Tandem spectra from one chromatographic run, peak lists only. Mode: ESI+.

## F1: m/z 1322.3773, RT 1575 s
497.398 | 24 / 697.537 | 29 / 820.580 | 27 / 885.784 | 26 / 939.077 | 28 / 1064.370 | 36 / 1066.895 | 28 / 1240.145 | 32 / 1262.384 | 63 / 1279.208 | 25 / 1280.538 | 22 / 1285.907 | 25 / 1304.304 | 100 / 1305.514 | 54

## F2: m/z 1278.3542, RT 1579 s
281.009 | 44 / 341.008 | 26 / 342.019 | 12 / 355.064 | 100 / 356.030 | 32 / 357.081 | 30 / 429.066 | 84 / 430.176 | 41 / 431.135 | 26 / 503.103 | 46 / 504.192 | 26 / 505.066 | 24 / 1260.455 | 15 / 1261.361 | 35

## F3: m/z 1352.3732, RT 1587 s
281.090 | 19 / 325.034 | 13 / 341.117 | 29 / 341.958 | 11 / 355.119 | 100 / 356.114 | 26 / 357.214 | 22 / 429.126 | 85 / 430.123 | 41 / 431.090 | 45 / 503.143 | 39 / 504.178 | 19 / 505.094 | 26 / 1335.460 | 17

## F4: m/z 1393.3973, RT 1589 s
515.994 | 42 / 667.590 | 86 / 722.760 | 86 / 816.844 | 43 / 898.804 | 36 / 1002.973 | 31 / 1121.167 | 44 / 1193.754 | 65 / 1273.854 | 57 / 1337.969 | 80 / 1344.214 | 93 / 1350.361 | 47 / 1357.192 | 68 / 1375.477 | 100

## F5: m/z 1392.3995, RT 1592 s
371.305 | 31 / 545.635 | 44 / 642.192 | 35 / 1113.051 | 28 / 1172.200 | 44 / 1220.971 | 30 / 1227.994 | 31 / 1327.308 | 32 / 1344.946 | 30 / 1356.148 | 30 / 1357.305 | 35 / 1359.316 | 31 / 1374.336 | 100 / 1375.329 | 37

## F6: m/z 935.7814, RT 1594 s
283.260 | 4 / 311.315 | 6 / 627.569 | 6 / 631.347 | 5 / 664.004 | 3 / 874.826 | 4 / 875.759 | 9 / 877.687 | 3 / 899.743 | 3 / 900.761 | 4 / 916.894 | 5 / 917.899 | 13 / 918.775 | 9 / 935.788 | 100

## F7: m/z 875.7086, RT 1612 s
573.531 | 6 / 593.493 | 13 / 595.467 | 100 / 596.422 | 8 / 597.511 | 12 / 621.525 | 72 / 622.511 | 5 / 857.843 | 8 / 858.799 | 5

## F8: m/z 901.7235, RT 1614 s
599.555 | 1 / 619.546 | 1 / 621.483 | 20 / 622.457 | 2 / 623.524 | 1 / 883.766 | 2 / 884.790 | 1 / 901.714 | 100

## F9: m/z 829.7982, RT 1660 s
95.085 | 6 / 109.101 | 4 / 111.117 | 2 / 121.101 | 2 / 123.117 | 3 / 135.117 | 2 / 137.133 | 2 / 149.133 | 1 / 225.222 | 11 / 254.286 | 2 / 272.297 | 7 / 299.258 | 2 / 523.473 | 45 / 570.548 | 100

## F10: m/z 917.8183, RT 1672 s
577.673 | 23 / 594.640 | 17 / 601.487 | 22 / 611.639 | 20 / 613.566 | 45 / 631.790 | 18 / 635.659 | 59 / 647.629 | 76 / 648.833 | 42 / 661.698 | 48 / 691.744 | 49 / 857.999 | 21 / 899.855 | 100 / 900.888 | 56

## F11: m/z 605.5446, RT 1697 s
266.324 | 100 / 267.316 | 15 / 319.351 | 9 / 320.332 | 11 / 321.339 | 25 / 322.356 | 24 / 339.397 | 24 / 340.376 | 31 / 341.385 | 12 / 530.583 | 36 / 531.584 | 7 / 548.557 | 9

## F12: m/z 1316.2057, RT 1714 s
729.521 | 39 / 903.561 | 26 / 931.461 | 34 / 966.599 | 34 / 975.449 | 28 / 1033.809 | 39 / 1042.062 | 58 / 1182.070 | 39 / 1225.876 | 25 / 1231.231 | 35 / 1242.305 | 31 / 1268.589 | 30 / 1298.041 | 100 / 1298.864 | 74

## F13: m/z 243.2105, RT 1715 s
81.103 | 7 / 95.082 | 14 / 107.093 | 11 / 121.086 | 19 / 133.127 | 26 / 135.072 | 60 / 147.093 | 75 / 149.105 | 26 / 159.069 | 11 / 161.126 | 100 / 173.213 | 25 / 187.130 | 51 / 201.154 | 20 / 215.157 | 24

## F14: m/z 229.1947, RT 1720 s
107.134 | 13 / 109.149 | 11 / 119.146 | 37 / 131.144 | 4 / 135.150 | 47 / 145.193 | 20 / 147.195 | 100 / 159.110 | 59 / 173.160 | 90 / 187.230 | 47 / 188.144 | 2 / 201.256 | 60 / 211.195 | 5 / 212.122 | 3

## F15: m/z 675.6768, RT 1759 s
305.280 | 60 / 306.256 | 100 / 307.268 | 36 / 369.347 | 6 / 370.423 | 3 / 545.481 | 3 / 615.717 | 2 / 657.562 | 4 / 658.605 | 4

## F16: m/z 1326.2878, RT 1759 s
370.155 | 28 / 477.370 | 17 / 673.530 | 21 / 674.727 | 100 / 689.597 | 26 / 705.354 | 35 / 849.779 | 68 / 965.766 | 18 / 1044.877 | 35 / 1082.623 | 43 / 1238.065 | 65 / 1241.228 | 51 / 1298.383 | 27 / 1308.649 | 24

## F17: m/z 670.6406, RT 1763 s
283.314 | 15 / 303.306 | 14 / 311.328 | 15 / 313.249 | 10 / 365.286 | 10 / 369.403 | 32 / 370.386 | 72 / 371.395 | 43 / 411.369 | 12 / 583.432 | 25 / 611.716 | 15 / 635.546 | 16 / 652.607 | 100 / 653.536 | 30

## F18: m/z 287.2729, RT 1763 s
109.087 | 14 / 121.087 | 18 / 135.083 | 59 / 147.127 | 27 / 149.124 | 23 / 161.122 | 52 / 175.113 | 100 / 177.153 | 28 / 189.193 | 45 / 191.164 | 35 / 203.171 | 58 / 205.198 | 31 / 217.199 | 42 / 231.186 | 62

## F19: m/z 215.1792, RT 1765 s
81.102 | 6 / 95.126 | 8 / 109.115 | 4 / 119.122 | 28 / 131.158 | 6 / 133.094 | 55 / 145.142 | 39 / 147.184 | 12 / 153.064 | 2 / 159.187 | 74 / 173.199 | 28 / 187.214 | 59 / 197.098 | 4 / 215.183 | 100

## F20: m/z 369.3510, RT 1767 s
135.076 | 22 / 147.135 | 20 / 149.143 | 16 / 161.119 | 30 / 175.144 | 18 / 189.163 | 22 / 203.192 | 24 / 233.223 | 27 / 243.218 | 44 / 257.227 | 27 / 259.238 | 23 / 273.276 | 17 / 287.247 | 24 / 369.355 | 100

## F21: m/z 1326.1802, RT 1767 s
641.742 | 12 / 673.690 | 100 / 674.803 | 17 / 675.612 | 31 / 750.294 | 17 / 1251.951 | 18 / 1265.931 | 20 / 1268.051 | 13 / 1270.970 | 17 / 1282.106 | 19 / 1294.690 | 22 / 1296.480 | 12 / 1308.373 | 33 / 1326.172 | 70

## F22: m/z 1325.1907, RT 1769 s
673.693 | 83 / 674.661 | 100 / 702.357 | 22 / 1047.139 | 25 / 1058.821 | 22 / 1195.117 | 15 / 1239.655 | 38 / 1246.569 | 39 / 1263.871 | 45 / 1267.213 | 25 / 1268.333 | 29 / 1287.629 | 22 / 1307.413 | 26 / 1310.308 | 19

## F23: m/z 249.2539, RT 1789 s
123.162 | 2 / 132.129 | 100 / 187.186 | 1 / 189.207 | 2 / 191.245 | 1 / 203.200 | 2 / 205.186 | 1 / 213.203 | 1 / 221.233 | 2 / 231.286 | 9 / 232.247 | 1

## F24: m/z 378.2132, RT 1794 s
97.064 | 63 / 99.044 | 81 / 109.051 | 37 / 123.081 | 47 / 153.929 | 35 / 165.892 | 35 / 198.986 | 32 / 217.109 | 33 / 241.778 | 40 / 271.020 | 35 / 318.082 | 33 / 335.834 | 100 / 360.238 | 50 / 362.187 | 45

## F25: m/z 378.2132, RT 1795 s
97.046 | 13 / 113.033 | 12 / 115.115 | 17 / 123.089 | 11 / 157.022 | 13 / 248.202 | 13 / 290.245 | 12 / 318.165 | 44 / 319.241 | 18 / 320.250 | 16 / 334.201 | 10 / 343.120 | 28 / 360.142 | 100 / 361.173 | 56

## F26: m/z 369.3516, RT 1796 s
135.113 | 16 / 147.098 | 15 / 161.129 | 18 / 175.163 | 11 / 189.128 | 15 / 203.242 | 17 / 215.209 | 11 / 233.225 | 18 / 243.220 | 27 / 257.211 | 17 / 259.249 | 17 / 273.254 | 12 / 287.232 | 16 / 369.346 | 100

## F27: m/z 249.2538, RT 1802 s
118.119 | 29 / 132.114 | 100 / 187.127 | 2 / 189.130 | 2 / 191.126 | 1 / 203.183 | 1 / 205.087 | 1 / 207.097 | 2 / 231.137 | 12 / 232.096 | 1

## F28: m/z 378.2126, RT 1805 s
93.901 | 51 / 97.065 | 86 / 99.044 | 68 / 101.059 | 65 / 115.076 | 100 / 131.071 | 56 / 141.094 | 54 / 142.100 | 59 / 150.973 | 45 / 273.808 | 50 / 318.206 | 50 / 335.830 | 94 / 360.210 | 79 / 360.282 | 58

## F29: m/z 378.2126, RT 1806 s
97.126 | 13 / 99.092 | 24 / 115.062 | 21 / 141.077 | 11 / 248.171 | 12 / 293.052 | 10 / 315.016 | 9 / 318.246 | 33 / 319.211 | 26 / 320.198 | 16 / 342.123 | 13 / 343.265 | 13 / 360.248 | 100 / 361.181 | 61

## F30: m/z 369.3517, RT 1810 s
135.155 | 60 / 147.156 | 50 / 149.132 | 42 / 175.214 | 46 / 189.167 | 52 / 203.208 | 65 / 215.161 | 43 / 233.259 | 78 / 243.213 | 100 / 257.242 | 70 / 259.272 | 76 / 273.267 | 49 / 287.308 | 78 / 351.234 | 47

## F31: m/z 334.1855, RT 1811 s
97.121 | 21 / 101.096 | 16 / 113.073 | 18 / 141.112 | 16 / 169.070 | 13 / 215.168 | 60 / 260.259 | 10 / 271.214 | 18 / 274.195 | 29 / 276.052 | 15 / 292.273 | 14 / 298.119 | 15 / 316.135 | 100 / 317.126 | 75

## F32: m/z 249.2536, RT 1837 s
118.110 | 30 / 132.127 | 100 / 133.030 | 1 / 189.113 | 2 / 191.193 | 1 / 203.199 | 2 / 205.199 | 1 / 207.163 | 2 / 231.133 | 11 / 232.189 | 1

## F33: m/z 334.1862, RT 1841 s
97.064 | 24 / 99.044 | 19 / 104.992 | 51 / 115.076 | 20 / 129.012 | 11 / 134.823 | 8 / 141.017 | 8 / 203.096 | 10 / 215.128 | 100 / 249.953 | 12 / 316.187 | 19 / 316.225 | 9

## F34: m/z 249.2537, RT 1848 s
118.115 | 31 / 132.122 | 100 / 187.117 | 1 / 189.147 | 2 / 191.147 | 2 / 203.218 | 2 / 207.091 | 2 / 221.241 | 1 / 231.140 | 10

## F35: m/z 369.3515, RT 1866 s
135.141 | 9 / 147.111 | 7 / 161.138 | 11 / 175.165 | 7 / 189.120 | 8 / 203.172 | 10 / 233.178 | 11 / 243.289 | 17 / 257.210 | 11 / 259.242 | 9 / 287.222 | 10 / 309.119 | 7 / 351.207 | 13 / 369.347 | 100

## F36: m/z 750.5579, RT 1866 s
120.910 | 47 / 172.209 | 41 / 214.188 | 51 / 235.279 | 44 / 265.213 | 41 / 283.263 | 95 / 439.486 | 38 / 445.769 | 42 / 599.526 | 45 / 664.511 | 42 / 689.534 | 69 / 690.545 | 68 / 732.764 | 100 / 750.557 | 91

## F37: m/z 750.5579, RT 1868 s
620.503 | 40 / 632.506 | 21 / 663.720 | 22 / 665.433 | 71 / 676.669 | 21 / 689.747 | 35 / 690.599 | 99 / 692.609 | 44 / 704.419 | 20 / 714.516 | 21 / 715.700 | 25 / 732.102 | 56 / 732.835 | 100 / 733.723 | 53

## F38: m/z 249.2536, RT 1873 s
118.153 | 30 / 132.135 | 100 / 189.151 | 2 / 191.212 | 1 / 203.191 | 1 / 205.105 | 1 / 207.138 | 2 / 213.175 | 1 / 221.280 | 1 / 231.193 | 11 / 232.135 | 1

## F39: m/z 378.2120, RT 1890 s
97.065 | 85 / 99.044 | 100 / 100.040 | 46 / 101.060 | 51 / 113.934 | 52 / 115.076 | 70 / 123.081 | 53 / 125.060 | 49 / 141.091 | 70 / 183.793 | 50 / 198.766 | 47 / 319.180 | 56 / 360.190 | 81 / 360.253 | 82

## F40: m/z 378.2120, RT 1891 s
97.054 | 13 / 99.136 | 16 / 111.059 | 10 / 115.075 | 9 / 157.163 | 12 / 248.163 | 9 / 290.146 | 10 / 318.254 | 26 / 319.216 | 21 / 320.165 | 10 / 342.128 | 12 / 343.193 | 9 / 360.148 | 100 / 361.153 | 38

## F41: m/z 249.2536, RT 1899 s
118.107 | 30 / 132.150 | 100 / 137.116 | 1 / 187.192 | 1 / 189.145 | 2 / 191.156 | 1 / 193.176 | 1 / 203.202 | 2 / 207.125 | 2 / 231.127 | 10

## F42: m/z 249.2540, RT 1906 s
118.159 | 29 / 132.105 | 100 / 187.192 | 1 / 189.163 | 1 / 191.218 | 1 / 203.125 | 3 / 205.107 | 1 / 221.160 | 1 / 231.155 | 11 / 232.176 | 1

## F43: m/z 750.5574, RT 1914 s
620.534 | 16 / 661.571 | 11 / 662.517 | 13 / 665.471 | 40 / 676.538 | 13 / 689.915 | 21 / 690.764 | 35 / 691.547 | 15 / 692.514 | 33 / 715.535 | 22 / 731.823 | 26 / 732.703 | 100 / 733.663 | 36 / 741.602 | 14

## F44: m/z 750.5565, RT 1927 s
620.444 | 15 / 665.300 | 27 / 666.135 | 11 / 678.886 | 12 / 690.309 | 82 / 691.420 | 11 / 692.345 | 27 / 693.333 | 13 / 714.169 | 18 / 715.631 | 17 / 720.439 | 16 / 732.034 | 28 / 732.740 | 100 / 733.550 | 29

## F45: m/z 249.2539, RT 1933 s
118.119 | 27 / 132.158 | 100 / 175.196 | 1 / 187.155 | 1 / 189.161 | 2 / 191.103 | 2 / 203.231 | 3 / 205.208 | 1 / 207.091 | 2 / 221.198 | 2 / 231.155 | 9 / 232.153 | 1

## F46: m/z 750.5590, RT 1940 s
620.379 | 17 / 626.659 | 11 / 649.505 | 8 / 662.446 | 14 / 663.475 | 9 / 665.261 | 28 / 676.232 | 10 / 689.616 | 21 / 690.459 | 55 / 691.639 | 11 / 692.420 | 23 / 715.471 | 13 / 732.547 | 100 / 733.445 | 41

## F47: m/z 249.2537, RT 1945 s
118.147 | 29 / 132.122 | 100 / 189.080 | 3 / 203.161 | 2 / 205.157 | 1 / 207.124 | 2 / 231.160 | 10

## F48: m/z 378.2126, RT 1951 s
97.122 | 14 / 101.116 | 12 / 111.136 | 17 / 115.133 | 13 / 123.112 | 10 / 248.230 | 15 / 293.133 | 11 / 318.127 | 38 / 319.237 | 13 / 320.235 | 14 / 334.344 | 11 / 343.266 | 17 / 360.161 | 100 / 361.177 | 51

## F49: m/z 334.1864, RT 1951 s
91.054 | 8 / 97.064 | 15 / 99.044 | 13 / 104.992 | 31 / 115.075 | 10 / 123.080 | 11 / 131.070 | 10 / 169.086 | 8 / 215.128 | 100 / 227.957 | 7 / 241.272 | 14 / 274.177 | 12 / 316.190 | 18 / 316.223 | 12

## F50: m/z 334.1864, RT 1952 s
97.112 | 16 / 101.058 | 29 / 109.134 | 15 / 115.103 | 10 / 167.149 | 16 / 169.056 | 19 / 215.150 | 48 / 260.085 | 10 / 274.016 | 34 / 276.071 | 30 / 292.169 | 15 / 299.261 | 15 / 316.203 | 100 / 317.315 | 74

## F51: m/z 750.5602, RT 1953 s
533.387 | 13 / 620.439 | 22 / 665.185 | 32 / 666.203 | 12 / 689.594 | 24 / 690.442 | 42 / 691.602 | 16 / 692.495 | 28 / 706.238 | 15 / 714.344 | 15 / 715.482 | 23 / 731.895 | 26 / 732.707 | 100 / 733.527 | 40

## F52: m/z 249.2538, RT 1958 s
118.126 | 31 / 132.100 | 100 / 187.127 | 1 / 189.121 | 3 / 191.118 | 1 / 203.062 | 2 / 205.182 | 1 / 207.032 | 2 / 221.271 | 1 / 231.126 | 10 / 232.154 | 1

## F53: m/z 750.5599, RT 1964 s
493.384 | 9 / 507.677 | 10 / 620.476 | 14 / 662.562 | 9 / 663.523 | 13 / 665.346 | 28 / 689.652 | 16 / 690.557 | 51 / 692.294 | 55 / 707.365 | 12 / 714.338 | 21 / 732.049 | 28 / 732.852 | 100 / 733.651 | 17

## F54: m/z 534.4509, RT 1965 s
404.279 | 10 / 415.748 | 13 / 439.301 | 8 / 447.276 | 9 / 449.253 | 14 / 473.682 | 9 / 475.532 | 14 / 476.277 | 16 / 477.252 | 14 / 490.055 | 9 / 499.334 | 22 / 516.413 | 75 / 517.315 | 100 / 525.520 | 31

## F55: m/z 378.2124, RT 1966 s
97.106 | 15 / 99.094 | 18 / 111.088 | 10 / 115.042 | 17 / 141.013 | 14 / 157.094 | 11 / 248.120 | 12 / 318.119 | 35 / 319.202 | 20 / 320.190 | 12 / 332.303 | 9 / 342.241 | 9 / 360.241 | 100 / 361.110 | 50

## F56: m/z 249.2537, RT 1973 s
118.129 | 28 / 123.148 | 1 / 132.121 | 100 / 189.143 | 2 / 191.111 | 2 / 203.139 | 2 / 205.222 | 1 / 207.135 | 1 / 221.087 | 1 / 231.163 | 11

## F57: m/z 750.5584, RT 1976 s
283.316 | 15 / 620.406 | 16 / 649.313 | 12 / 665.352 | 46 / 687.289 | 13 / 689.697 | 20 / 690.539 | 46 / 691.307 | 13 / 692.323 | 31 / 707.461 | 17 / 714.719 | 23 / 731.698 | 16 / 732.695 | 100 / 733.581 | 41

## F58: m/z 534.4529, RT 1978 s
133.086 | 8 / 288.910 | 37 / 300.910 | 17 / 304.904 | 11 / 306.919 | 9 / 317.914 | 13 / 322.915 | 15 / 347.923 | 30 / 415.859 | 36 / 431.855 | 7 / 433.871 | 8 / 474.872 | 100 / 475.872 | 22 / 492.881 | 16

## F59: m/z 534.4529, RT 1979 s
415.993 | 5 / 439.205 | 5 / 449.170 | 9 / 474.139 | 20 / 475.162 | 9 / 476.264 | 5 / 477.282 | 3 / 493.228 | 3 / 498.454 | 4 / 499.290 | 7 / 516.432 | 30 / 517.324 | 42 / 525.502 | 15 / 534.456 | 100

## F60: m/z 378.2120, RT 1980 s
97.128 | 18 / 99.031 | 19 / 101.102 | 10 / 157.069 | 17 / 248.269 | 16 / 293.044 | 11 / 318.175 | 30 / 319.162 | 17 / 336.267 | 11 / 342.199 | 10 / 343.245 | 18 / 359.407 | 10 / 360.277 | 100 / 361.176 | 43

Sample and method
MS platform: LTQ Velos ETD
Study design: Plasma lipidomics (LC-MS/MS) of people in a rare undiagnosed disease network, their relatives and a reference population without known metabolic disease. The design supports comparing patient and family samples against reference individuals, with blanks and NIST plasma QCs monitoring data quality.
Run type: pooled QC
Method: LC-MS/MS lipidomics positive mode
Title: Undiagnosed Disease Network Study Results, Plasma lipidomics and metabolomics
